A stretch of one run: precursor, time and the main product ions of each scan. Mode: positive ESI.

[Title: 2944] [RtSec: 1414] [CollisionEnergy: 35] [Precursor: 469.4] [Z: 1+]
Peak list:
235.2	2308;
273.2	2732;
306.3	2502;
307.1	2637;
347.1	10000;
348.2	2734;
389.3	2406;
423.0	2119;
425.1	1804;
427.0	2559;
437.9	2013;
450.1	7334;
451.1	6343;
452.1	2100

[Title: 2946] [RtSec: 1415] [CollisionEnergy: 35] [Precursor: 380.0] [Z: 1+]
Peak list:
310.0	2169;
311.0	4148;
312.0	10000;
313.0	1115

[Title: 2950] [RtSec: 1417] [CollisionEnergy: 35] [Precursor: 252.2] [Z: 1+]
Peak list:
151.1	131;
173.3	176;
174.1	127;
175.1	348;
195.1	232;
197.1	134;
207.0	10000;
208.2	901;
211.0	385;
212.1	104;
233.0	157;
234.0	234;
235.1	224

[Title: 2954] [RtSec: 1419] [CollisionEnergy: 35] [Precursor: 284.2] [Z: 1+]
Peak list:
239.1	10000;
240.1	844;
266.8	125

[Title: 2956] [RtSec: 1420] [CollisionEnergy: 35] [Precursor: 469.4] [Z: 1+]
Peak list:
235.2	1949;
297.2	2524;
347.1	6396;
348.2	2715;
349.1	2023;
422.0	2168;
423.0	3337;
424.5	3345;
427.0	3159;
428.1	1906;
450.1	10000;
451.1	6963;
452.1	4495;
453.1	3586

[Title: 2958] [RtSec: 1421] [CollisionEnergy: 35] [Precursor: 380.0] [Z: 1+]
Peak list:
310.0	1519;
310.9	4285;
311.9	10000;
313.0	1234

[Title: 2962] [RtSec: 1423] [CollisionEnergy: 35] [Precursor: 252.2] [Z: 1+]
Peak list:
115.0	143;
116.9	123;
173.1	170;
174.1	140;
175.1	317;
195.2	232;
207.1	10000;
208.2	1261;
211.0	323;
231.7	263;
234.2	133;
234.9	257;
236.1	165;
241.2	127

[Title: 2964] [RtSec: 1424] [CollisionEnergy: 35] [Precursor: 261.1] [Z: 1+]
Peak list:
98.1	10000;
122.2	836;
124.2	1058;
126.1	1377;
140.1	1521;
144.1	1125;
162.2	952;
214.0	932;
231.4	990;
240.1	920;
242.1	3274;
243.2	2225;
244.2	2086;
261.3	7563

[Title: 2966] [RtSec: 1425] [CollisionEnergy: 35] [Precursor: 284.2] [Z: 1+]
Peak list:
239.1	10000;
240.1	617;
267.0	135

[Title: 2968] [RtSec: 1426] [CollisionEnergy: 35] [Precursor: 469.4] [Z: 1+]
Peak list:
235.3	6650;
305.1	3669;
306.2	10000;
307.2	2795;
347.1	9912;
349.0	9761;
419.8	2737;
427.0	2703;
427.7	2386;
447.8	2776;
450.3	5630;
451.2	5859;
452.2	4375;
453.1	2610

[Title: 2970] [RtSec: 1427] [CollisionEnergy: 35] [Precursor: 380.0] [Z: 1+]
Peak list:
309.9	2062;
310.9	4314;
311.9	10000;
312.9	1389

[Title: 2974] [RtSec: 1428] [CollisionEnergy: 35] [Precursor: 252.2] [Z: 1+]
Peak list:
117.1	147;
173.1	110;
174.1	181;
175.1	452;
195.1	193;
197.2	129;
207.1	10000;
208.2	912;
211.0	291;
212.0	102;
231.8	344;
233.0	110;
234.1	219;
235.2	260

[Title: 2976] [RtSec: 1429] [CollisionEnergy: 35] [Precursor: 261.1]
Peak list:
98.1	10000;
99.0	960;
118.1	1076;
126.2	1364;
140.1	853;
144.2	1508;
162.1	820;
214.1	1175;
219.0	1172;
220.1	932;
242.1	3420;
243.2	1945;
244.2	2480;
261.1	9043

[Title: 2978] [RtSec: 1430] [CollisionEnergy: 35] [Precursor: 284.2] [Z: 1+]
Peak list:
133.1	150;
177.2	123;
239.1	10000;
240.2	769;
243.1	111

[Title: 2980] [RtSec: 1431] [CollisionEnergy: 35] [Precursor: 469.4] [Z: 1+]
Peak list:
235.2	3184;
305.2	3770;
306.2	5479;
329.3	3145;
347.2	10000;
349.2	8838;
393.3	2527;
411.9	2722;
420.0	5273;
449.3	2622;
450.3	8711;
451.1	5864;
452.2	3545;
453.2	2908

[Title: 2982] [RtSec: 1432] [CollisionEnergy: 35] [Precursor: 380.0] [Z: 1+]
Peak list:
310.0	1464;
311.0	4221;
312.0	10000;
313.0	1161

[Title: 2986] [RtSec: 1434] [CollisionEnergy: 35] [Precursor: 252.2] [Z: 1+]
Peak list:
115.0	152;
117.2	131;
173.0	265;
174.2	170;
175.2	414;
195.1	464;
197.2	188;
205.0	120;
207.1	10000;
208.2	1033;
211.1	246;
232.3	210;
234.3	295;
235.2	358

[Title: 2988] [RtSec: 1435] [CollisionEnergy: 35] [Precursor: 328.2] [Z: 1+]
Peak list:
122.1	174;
177.2	106;
251.0	147;
283.2	10000;
284.3	1362

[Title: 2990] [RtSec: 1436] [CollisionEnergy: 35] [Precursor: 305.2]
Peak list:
132.0	1671;
215.0	1316;
216.5	1075;
259.2	1688;
261.2	1345;
262.5	1059;
264.0	1132;
265.1	1547;
277.0	886;
286.0	1327;
287.3	989;
288.3	2428;
289.0	10000;
305.2	5342

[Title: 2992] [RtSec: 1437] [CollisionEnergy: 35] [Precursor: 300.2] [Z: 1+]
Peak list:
283.2	10000;
284.2	709

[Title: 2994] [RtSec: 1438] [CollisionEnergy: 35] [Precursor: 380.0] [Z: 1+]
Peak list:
309.9	1892;
310.9	4326;
311.9	10000;
313.0	1182

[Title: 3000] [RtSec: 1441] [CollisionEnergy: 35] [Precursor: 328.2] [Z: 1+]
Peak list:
283.1	10000;
284.2	1340

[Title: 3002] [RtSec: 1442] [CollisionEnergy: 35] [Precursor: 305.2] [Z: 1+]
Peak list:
99.8	1925;
135.2	884;
215.3	564;
218.1	1387;
259.0	1418;
260.2	1814;
261.3	7769;
267.9	953;
276.0	2888;
286.1	4690;
287.2	3850;
288.9	3870;
295.8	2876;
305.2	10000

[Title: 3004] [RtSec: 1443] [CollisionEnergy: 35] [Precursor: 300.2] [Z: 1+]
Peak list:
283.1	10000;
284.2	615

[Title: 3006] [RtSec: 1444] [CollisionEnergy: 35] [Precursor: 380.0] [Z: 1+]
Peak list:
309.9	2671;
310.9	4365;
311.9	10000;
312.9	1172

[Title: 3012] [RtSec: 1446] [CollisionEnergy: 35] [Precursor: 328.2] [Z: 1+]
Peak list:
283.2	10000;
284.2	1248

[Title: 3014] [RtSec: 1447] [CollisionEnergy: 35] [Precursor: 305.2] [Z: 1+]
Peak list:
145.0	672;
166.2	1250;
199.2	392;
215.3	1371;
216.7	260;
230.7	490;
251.0	309;
258.7	393;
261.4	2935;
285.8	827;
289.0	10000;
291.9	2252;
294.0	385;
305.2	6299

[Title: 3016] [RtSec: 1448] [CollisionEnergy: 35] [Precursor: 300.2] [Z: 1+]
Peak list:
283.1	10000;
284.1	778

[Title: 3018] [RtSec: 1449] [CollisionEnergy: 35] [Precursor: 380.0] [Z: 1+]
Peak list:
310.0	2091;
311.0	4438;
312.0	10000;
313.0	1296

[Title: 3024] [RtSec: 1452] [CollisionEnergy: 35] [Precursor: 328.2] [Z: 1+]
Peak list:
283.1	10000;
284.1	1486

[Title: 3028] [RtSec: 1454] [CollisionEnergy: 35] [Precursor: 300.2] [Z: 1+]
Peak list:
283.2	10000;
284.3	696

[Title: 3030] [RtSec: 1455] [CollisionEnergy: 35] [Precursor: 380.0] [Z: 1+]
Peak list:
310.0	2668;
311.0	4241;
312.0	10000;
313.1	1163

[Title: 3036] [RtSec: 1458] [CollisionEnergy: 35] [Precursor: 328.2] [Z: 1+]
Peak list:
283.2	10000;
284.2	1213

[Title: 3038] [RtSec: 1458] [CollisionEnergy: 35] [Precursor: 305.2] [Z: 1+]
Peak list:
145.0	752;
216.6	3933;
230.6	663;
259.0	2332;
260.0	2754;
261.2	2576;
263.5	1368;
269.2	669;
286.9	1420;
288.7	9175;
289.4	4568;
294.0	751;
297.3	710;
305.2	10000

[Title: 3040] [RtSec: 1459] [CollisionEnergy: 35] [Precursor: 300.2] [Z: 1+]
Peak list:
283.2	10000;
284.3	636

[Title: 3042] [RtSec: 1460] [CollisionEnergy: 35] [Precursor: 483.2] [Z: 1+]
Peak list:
163.0	1251;
302.9	985;
306.9	1439;
320.2	844;
320.8	7715;
338.4	775;
339.0	10000;
441.0	2544;
441.9	6763;
442.9	1239;
459.0	595;
459.8	760;
464.2	673;
465.0	946

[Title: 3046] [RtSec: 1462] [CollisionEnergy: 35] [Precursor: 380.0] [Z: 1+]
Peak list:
310.0	1466;
311.0	4417;
311.9	10000;
313.0	1324

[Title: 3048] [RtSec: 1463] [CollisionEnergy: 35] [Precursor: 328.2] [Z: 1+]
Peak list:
283.2	10000;
284.2	1166

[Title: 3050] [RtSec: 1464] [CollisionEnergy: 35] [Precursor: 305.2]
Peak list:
216.5	1667;
217.4	883;
245.1	1450;
259.1	2493;
261.3	2986;
262.2	1361;
264.2	1495;
265.0	1876;
282.1	1455;
283.4	1836;
287.1	6079;
288.9	10000;
297.3	942;
305.2	4099

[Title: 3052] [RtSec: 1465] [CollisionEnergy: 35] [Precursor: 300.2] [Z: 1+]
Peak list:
283.1	10000;
284.2	620

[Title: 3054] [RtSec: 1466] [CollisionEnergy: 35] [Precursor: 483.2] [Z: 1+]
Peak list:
162.9	732;
285.0	391;
303.0	672;
306.7	865;
320.8	5649;
338.8	10000;
440.1	226;
441.1	1033;
442.0	3179;
443.0	789;
458.6	246;
459.6	433;
464.3	676;
465.0	358

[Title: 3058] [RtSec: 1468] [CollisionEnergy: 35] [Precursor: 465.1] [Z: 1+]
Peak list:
303.2	10000;
304.2	1448;
305.1	105

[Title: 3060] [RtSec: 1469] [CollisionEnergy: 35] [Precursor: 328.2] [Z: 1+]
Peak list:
122.2	106;
283.2	10000;
284.2	1208

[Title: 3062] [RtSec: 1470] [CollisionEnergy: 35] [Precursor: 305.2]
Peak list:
217.1	902;
218.1	932;
258.1	2242;
259.2	3247;
260.3	2098;
261.2	2350;
263.0	2415;
276.1	1873;
285.0	1998;
286.1	3572;
287.2	3286;
288.3	2571;
289.0	10000;
305.2	8223

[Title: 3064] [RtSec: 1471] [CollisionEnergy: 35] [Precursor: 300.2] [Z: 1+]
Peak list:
283.2	10000;
284.2	643

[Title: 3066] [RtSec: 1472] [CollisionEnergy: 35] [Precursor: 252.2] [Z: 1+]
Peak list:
114.9	171;
117.2	121;
162.1	260;
173.2	173;
174.3	295;
175.2	377;
195.2	449;
197.1	146;
207.1	10000;
208.1	780;
211.1	369;
230.5	126;
232.9	271;
235.0	157

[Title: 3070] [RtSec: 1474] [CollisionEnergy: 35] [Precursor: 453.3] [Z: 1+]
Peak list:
144.2	127;
146.1	768;
188.1	4265;
189.2	145;
205.1	10000;
206.0	259;
249.0	488

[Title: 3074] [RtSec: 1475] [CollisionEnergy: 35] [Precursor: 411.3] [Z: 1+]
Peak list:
146.1	212;
188.1	2800;
189.1	741;
205.1	10000;
206.1	3645;
207.2	283

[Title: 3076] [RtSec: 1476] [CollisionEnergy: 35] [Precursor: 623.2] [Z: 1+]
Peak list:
188.1	4028;
189.1	406;
205.1	10000;
206.1	777;
279.2	192;
383.0	199;
418.3	101;
419.0	236;
453.1	166;
554.0	139

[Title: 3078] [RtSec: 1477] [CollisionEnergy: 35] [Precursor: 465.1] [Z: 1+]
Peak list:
188.1	194;
205.1	563;
303.1	10000;
304.1	1591;
446.1	235

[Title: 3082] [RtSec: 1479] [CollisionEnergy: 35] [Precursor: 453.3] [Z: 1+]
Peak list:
146.1	729;
188.1	4124;
189.1	238;
205.0	10000;
206.0	364;
249.1	499

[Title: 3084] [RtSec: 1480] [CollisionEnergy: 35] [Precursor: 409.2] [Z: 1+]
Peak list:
146.0	155;
188.1	2496;
205.1	10000

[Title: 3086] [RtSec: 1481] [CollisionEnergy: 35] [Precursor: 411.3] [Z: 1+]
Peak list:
146.1	165;
188.1	2817;
189.1	863;
205.1	10000;
206.1	4075;
207.1	307

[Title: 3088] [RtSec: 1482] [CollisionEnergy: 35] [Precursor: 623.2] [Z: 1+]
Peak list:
188.1	4631;
189.2	369;
195.1	160;
205.1	10000;
206.1	706;
237.3	136;
383.0	236;
418.9	173

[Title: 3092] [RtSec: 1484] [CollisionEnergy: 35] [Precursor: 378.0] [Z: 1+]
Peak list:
308.0	458;
309.1	2139;
309.9	10000;
311.0	1290

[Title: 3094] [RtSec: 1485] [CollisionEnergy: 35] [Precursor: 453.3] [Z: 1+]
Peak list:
144.2	121;
146.1	760;
188.1	4487;
189.4	195;
205.0	10000;
206.2	290;
249.0	466

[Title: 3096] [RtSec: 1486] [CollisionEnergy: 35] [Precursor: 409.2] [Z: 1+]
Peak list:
146.1	151;
188.0	2576;
205.1	10000;
206.1	113

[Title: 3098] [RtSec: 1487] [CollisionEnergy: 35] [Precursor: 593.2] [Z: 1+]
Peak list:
188.1	3813;
205.1	10000

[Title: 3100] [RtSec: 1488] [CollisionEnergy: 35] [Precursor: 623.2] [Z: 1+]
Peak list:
188.1	4016;
189.1	299;
205.0	10000;
206.2	750;
279.2	116;
383.2	137;
419.0	188

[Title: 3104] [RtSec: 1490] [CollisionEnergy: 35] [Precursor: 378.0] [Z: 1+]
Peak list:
308.0	496;
309.0	1495;
309.9	10000;
310.9	1329

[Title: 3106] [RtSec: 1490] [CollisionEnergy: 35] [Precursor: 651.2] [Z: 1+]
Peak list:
188.1	3157;
205.1	10000;
206.1	351;
347.3	365;
447.3	118;
489.2	135;
632.3	158;
633.1	668;
634.1	283

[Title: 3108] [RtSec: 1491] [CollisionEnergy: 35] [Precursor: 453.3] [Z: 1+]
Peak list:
146.1	908;
188.1	4390;
189.2	163;
205.0	10000;
206.0	488;
249.0	557;
305.0	259

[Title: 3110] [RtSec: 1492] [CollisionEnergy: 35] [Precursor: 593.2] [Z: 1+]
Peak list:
188.1	3804;
205.0	10000;
387.1	105

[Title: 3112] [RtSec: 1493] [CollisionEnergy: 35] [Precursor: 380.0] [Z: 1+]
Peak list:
310.0	1835;
311.0	3896;
312.0	10000;
313.1	891

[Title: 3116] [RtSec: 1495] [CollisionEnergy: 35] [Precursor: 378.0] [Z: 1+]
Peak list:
307.9	533;
309.2	2659;
310.0	10000;
311.0	1306

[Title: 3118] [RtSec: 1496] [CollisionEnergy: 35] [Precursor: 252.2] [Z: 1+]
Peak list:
115.0	151;
151.2	135;
172.9	239;
174.0	159;
175.1	519;
195.1	252;
207.0	10000;
208.0	1279;
210.0	118;
211.1	322;
231.1	233;
233.1	195;
234.3	140;
235.2	126

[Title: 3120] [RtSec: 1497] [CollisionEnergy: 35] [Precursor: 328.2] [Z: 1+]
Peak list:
122.1	133;
190.2	131;
250.9	244;
283.2	10000;
284.2	1398

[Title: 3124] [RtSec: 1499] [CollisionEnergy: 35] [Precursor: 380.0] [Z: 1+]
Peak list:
310.0	1720;
311.0	3989;
312.0	10000;
313.1	1214

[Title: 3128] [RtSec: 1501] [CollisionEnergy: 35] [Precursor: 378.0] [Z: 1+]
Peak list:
308.0	566;
309.2	2068;
310.0	10000;
310.9	1389

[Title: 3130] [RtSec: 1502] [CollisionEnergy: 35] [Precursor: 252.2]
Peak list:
117.1	148;
173.1	107;
174.2	204;
175.1	503;
195.2	165;
197.2	145;
207.1	10000;
208.2	1030;
211.0	287;
233.2	107;
235.0	223

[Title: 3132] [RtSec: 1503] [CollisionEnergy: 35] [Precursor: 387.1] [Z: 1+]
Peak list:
227.1	417;
301.2	540;
302.1	109;
325.1	293;
343.1	10000;
344.1	1451;
369.1	344

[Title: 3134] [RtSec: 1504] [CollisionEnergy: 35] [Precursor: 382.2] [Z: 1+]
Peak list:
248.8	651;
311.1	203;
312.1	2952;
313.0	8105;
314.0	7939;
315.0	1103;
328.7	210;
339.9	193;
340.9	316;
346.4	2891;
347.0	10000;
362.9	227;
364.0	1866;
364.7	7368

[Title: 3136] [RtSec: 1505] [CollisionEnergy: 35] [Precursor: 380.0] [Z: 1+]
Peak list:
309.9	2406;
310.9	4084;
311.9	10000;
312.9	1205;
336.2	131

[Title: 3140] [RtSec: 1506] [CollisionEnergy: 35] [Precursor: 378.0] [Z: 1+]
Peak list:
308.1	809;
309.1	1803;
309.9	10000;
311.0	1489

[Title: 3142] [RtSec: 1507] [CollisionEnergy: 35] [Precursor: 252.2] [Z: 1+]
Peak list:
115.0	111;
117.0	113;
151.2	147;
173.0	181;
174.0	188;
175.1	382;
177.3	111;
195.1	204;
197.2	147;
207.0	10000;
208.2	1160;
211.0	329;
234.1	110;
235.1	163

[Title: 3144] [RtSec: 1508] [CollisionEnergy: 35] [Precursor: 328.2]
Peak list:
122.1	122;
166.1	253;
177.1	197;
251.1	210;
283.2	10000;
284.2	1309

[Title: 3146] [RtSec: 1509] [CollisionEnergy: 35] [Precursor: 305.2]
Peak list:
216.7	764;
222.1	793;
245.2	686;
259.2	1437;
260.1	1598;
265.0	768;
269.1	895;
283.7	718;
284.5	1156;
286.0	2173;
287.0	2498;
288.3	1416;
289.1	10000;
305.2	2208

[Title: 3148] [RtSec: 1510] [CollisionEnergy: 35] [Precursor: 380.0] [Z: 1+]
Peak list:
310.0	1489;
310.9	3992;
311.9	10000;
312.9	1063;
336.2	696;
337.3	108

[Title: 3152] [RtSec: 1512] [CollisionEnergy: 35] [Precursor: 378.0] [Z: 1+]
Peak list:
308.1	478;
309.3	2096;
310.0	10000;
311.0	1483

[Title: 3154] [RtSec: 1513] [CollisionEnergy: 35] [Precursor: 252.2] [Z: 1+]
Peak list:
117.0	177;
173.2	184;
174.2	218;
175.2	621;
195.1	235;
207.1	10000;
208.1	1029;
209.9	121;
211.0	382;
230.4	127;
233.2	111;
235.0	157

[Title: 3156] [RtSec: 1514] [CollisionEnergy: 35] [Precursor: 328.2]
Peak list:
122.2	134;
166.2	202;
177.1	362;
251.1	196;
283.2	10000;
284.2	1218

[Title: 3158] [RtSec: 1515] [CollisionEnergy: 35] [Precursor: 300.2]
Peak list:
283.1	10000;
284.3	495

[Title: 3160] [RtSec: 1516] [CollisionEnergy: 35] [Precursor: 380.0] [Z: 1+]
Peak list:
310.0	1725;
311.0	4041;
312.0	10000;
313.1	1368;
336.1	801

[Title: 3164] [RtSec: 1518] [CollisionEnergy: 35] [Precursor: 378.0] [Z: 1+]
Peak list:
308.0	533;
309.2	2069;
310.0	10000;
311.0	1299

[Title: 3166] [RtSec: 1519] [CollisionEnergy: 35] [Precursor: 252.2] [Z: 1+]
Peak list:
107.0	109;
173.1	151;
174.2	100;
175.1	366;
195.2	100;
207.1	10000;
208.1	1209;
210.9	332;
220.0	134;
233.1	138

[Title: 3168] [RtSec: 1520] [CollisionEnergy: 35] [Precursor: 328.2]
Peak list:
122.1	164;
167.1	170;
177.1	377;
250.9	268;
252.9	133;
283.2	10000;
284.2	1244

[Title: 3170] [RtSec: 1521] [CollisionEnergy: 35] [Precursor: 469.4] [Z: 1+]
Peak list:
220.2	2184;
271.3	4255;
293.1	1473;
306.1	2327;
309.1	2817;
314.1	4663;
347.1	10000;
348.2	2172;
393.2	2422;
411.1	1392;
420.0	3740;
450.2	2922;
451.2	2478;
452.1	1761

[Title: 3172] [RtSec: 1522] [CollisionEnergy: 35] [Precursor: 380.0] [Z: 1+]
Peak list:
309.9	1798;
310.9	4019;
311.9	10000;
312.9	1163;
336.1	159

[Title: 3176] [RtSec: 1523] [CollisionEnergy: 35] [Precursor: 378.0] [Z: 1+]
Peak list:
308.0	485;
309.2	2218;
310.0	10000;
311.0	1068

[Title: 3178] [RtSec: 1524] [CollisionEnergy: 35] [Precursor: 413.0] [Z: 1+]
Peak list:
213.0	377;
238.0	10000;
239.0	692;
249.2	611;
250.2	377;
255.8	1808;
269.0	1482;
278.9	1328;
309.8	2183;
328.0	2277;
340.9	8477;
341.9	730;
343.9	598;
395.0	502

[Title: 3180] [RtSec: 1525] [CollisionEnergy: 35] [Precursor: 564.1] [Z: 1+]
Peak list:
274.2	109;
304.0	179;
386.7	102;
387.8	101;
389.0	10000;
475.1	149;
534.1	127;
545.0	285;
546.1	103;
547.1	109

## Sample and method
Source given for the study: Lotus japonicus
Acquired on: LTQ-FT (Thermo Fisher Scientific)
Run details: ecotype: B-129; tissue: stem; organism: Lotus japonicus
Data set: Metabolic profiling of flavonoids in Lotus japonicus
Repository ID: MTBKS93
